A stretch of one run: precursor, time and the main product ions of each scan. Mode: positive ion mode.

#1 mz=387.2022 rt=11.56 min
{"mz_array": [105.032,168.834,175.013,229.095,231.075,275.065,285.157,320.849,331.126],
 "intensity_array": [21,6,10,82,13,10,25,8,100]}

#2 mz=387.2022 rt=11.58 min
{"mz_array": [229.061,253.124,255.129,285.113,323.382,327.120,331.011,351.351,369.198,370.208],
 "intensity_array": [13,5,4,25,5,14,100,4,50,17]}

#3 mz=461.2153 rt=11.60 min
{"mz_array": [109.040,147.114,165.029,175.086,241.058,297.121,349.092,353.182,405.153,461.215],
 "intensity_array": [2,1,19,1,5,9,2,69,24,100]}

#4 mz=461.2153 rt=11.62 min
{"mz_array": [323.142,349.277,353.155,353.784,401.184,405.140,417.052,443.203,444.078,452.326],
 "intensity_array": [3,5,66,4,6,100,5,13,9,4]}

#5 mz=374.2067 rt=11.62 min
{"mz_array": [91.053,116.011,119.084,163.826,207.253,254.245,255.229,281.736,282.275,323.130],
 "intensity_array": [45,4,100,5,5,21,6,5,88,5]}

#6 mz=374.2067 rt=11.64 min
{"mz_array": [254.179,313.988,316.116,329.182,332.947,339.261,344.370,346.751,356.257,357.259],
 "intensity_array": [8,8,4,100,5,5,3,6,18,16]}

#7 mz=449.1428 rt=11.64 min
{"mz_array": [147.115,189.161,260.988,318.852,320.847,337.019,358.896,393.080,409.781,449.142],
 "intensity_array": [11,2,85,2,2,41,2,79,6,100]}

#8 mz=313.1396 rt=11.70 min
{"mz_array": [91.053,105.032,107.048,111.043,129.053,149.021,183.099,193.098,255.886,283.026],
 "intensity_array": [100,53,15,47,29,53,26,28,45,16]}

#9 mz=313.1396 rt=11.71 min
{"mz_array": [91.124,149.008,183.070,205.033,207.146,239.002,253.307,267.256,271.252,295.212],
 "intensity_array": [15,16,5,100,10,15,8,5,5,28]}

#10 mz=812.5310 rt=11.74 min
{"mz_array": [207.917,454.373,605.573,627.510,645.653,714.724,725.481,740.381,794.333,795.372],
 "intensity_array": [83,5,100,82,8,46,82,5,11,5]}

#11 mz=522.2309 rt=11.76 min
{"mz_array": [337.283,449.083,462.052,466.264,495.068,502.998,504.325,505.245,513.776,522.232],
 "intensity_array": [28,100,7,8,6,8,32,75,10,12]}

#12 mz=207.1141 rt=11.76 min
{"mz_array": [91.053,129.068,140.989,164.927,165.111,178.075,179.083,189.125,189.161,207.114],
 "intensity_array": [22,79,3,6,4,7,7,3,3,100]}

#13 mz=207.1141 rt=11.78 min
{"mz_array": [129.130,133.076,147.159,149.079,151.167,161.134,166.085,189.102,193.062,203.033],
 "intensity_array": [100,6,8,11,9,17,12,26,12,10]}

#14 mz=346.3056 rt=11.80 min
{"mz_array": [164.168,183.155,211.238,226.100,227.198,261.015,285.863,287.998,328.271,329.259],
 "intensity_array": [8,8,11,7,100,5,5,4,44,18]}

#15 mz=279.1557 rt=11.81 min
{"mz_array": [95.084,109.100,121.099,123.115,135.115,137.130,149.021,161.057,243.207,261.217],
 "intensity_array": [37,30,14,19,16,12,100,14,12,27]}

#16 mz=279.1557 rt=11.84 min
{"mz_array": [148.970,165.201,167.098,197.172,205.012,223.132,235.128,237.971,243.225,261.167],
 "intensity_array": [24,2,5,3,100,2,4,2,7,30]}

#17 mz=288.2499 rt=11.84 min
{"mz_array": [95.084,106.085,177.065,178.068,227.197,270.239,288.249],
 "intensity_array": [1,100,2,7,39,4,32]}

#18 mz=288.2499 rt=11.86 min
{"mz_array": [106.059,178.133,226.258,227.131,270.277,271.273],
 "intensity_array": [100,2,2,33,21,6]}

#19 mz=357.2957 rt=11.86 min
{"mz_array": [105.032,115.037,227.921,267.964,279.952,287.002,298.843,301.114,316.854,326.850],
 "intensity_array": [11,23,13,30,4,5,5,4,100,23]}

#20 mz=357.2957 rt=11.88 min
{"mz_array": [113.080,115.049,132.957,227.094,245.072,297.038,301.152,339.122,340.195,341.020],
 "intensity_array": [10,34,20,16,100,5,7,25,13,34]}

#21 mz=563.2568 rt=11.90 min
{"mz_array": [416.161,479.158,503.197,504.232,505.246,507.270,519.109,545.219,546.317,554.620],
 "intensity_array": [33,15,32,22,23,37,24,100,55,44]}

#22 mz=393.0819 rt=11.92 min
{"mz_array": [150.070,151.082,281.189,307.894,333.156,337.018,348.769,351.931,366.028,375.205],
 "intensity_array": [7,4,9,7,8,100,7,6,5,22]}

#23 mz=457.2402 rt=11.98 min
{"mz_array": [301.194,337.115,358.765,369.352,372.298,397.113,399.261,414.049,439.216,440.277],
 "intensity_array": [30,37,32,25,56,52,48,25,100,34]}

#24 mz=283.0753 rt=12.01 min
{"mz_array": [227.043,241.065,283.075],
 "intensity_array": [2,31,100]}

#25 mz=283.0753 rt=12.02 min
{"mz_array": [133.130,223.069,227.000,237.277,241.122,247.274,248.133,265.261,266.173,267.088],
 "intensity_array": [8,9,19,10,19,22,8,100,20,7]}

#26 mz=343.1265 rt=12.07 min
{"mz_array": [83.083,223.095,231.239,240.228,243.133,283.086,287.037,313.156,325.171,326.174],
 "intensity_array": [3,3,7,6,6,10,100,6,20,3]}

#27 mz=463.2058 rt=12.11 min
{"mz_array": [117.946,315.768,342.258,353.187,354.187,355.188,402.160],
 "intensity_array": [26,28,30,43,87,100,32]}

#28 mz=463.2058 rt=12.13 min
{"mz_array": [355.245,403.128,405.164,407.009,417.485,419.060,427.360,445.178,446.180,453.793],
 "intensity_array": [11,34,12,39,11,22,18,88,100,10]}

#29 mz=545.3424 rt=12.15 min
{"mz_array": [193.127,459.944,486.434,487.237,489.135,501.992,503.102,513.358,527.140,528.046],
 "intensity_array": [23,29,19,20,34,23,29,17,100,58]}

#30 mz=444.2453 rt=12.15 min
{"mz_array": [145.057,150.183,174.907,220.213,263.233,287.064,307.259,325.269,343.125,399.187],
 "intensity_array": [1,1,1,1,2,4,7,8,100,35]}

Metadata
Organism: Homo sapiens
Mass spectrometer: LTQ Orbitrap Velos
Extract: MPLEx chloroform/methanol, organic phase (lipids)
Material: cultured lung cells, lipid extract
Method: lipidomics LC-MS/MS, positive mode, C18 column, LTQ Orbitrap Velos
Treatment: pandemic H1N1 influenza virus (Cal04)
Strain: Calu-3
Time: 36 h
Study: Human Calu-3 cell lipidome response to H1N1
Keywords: omics, lipidomics, H7N9
MassIVE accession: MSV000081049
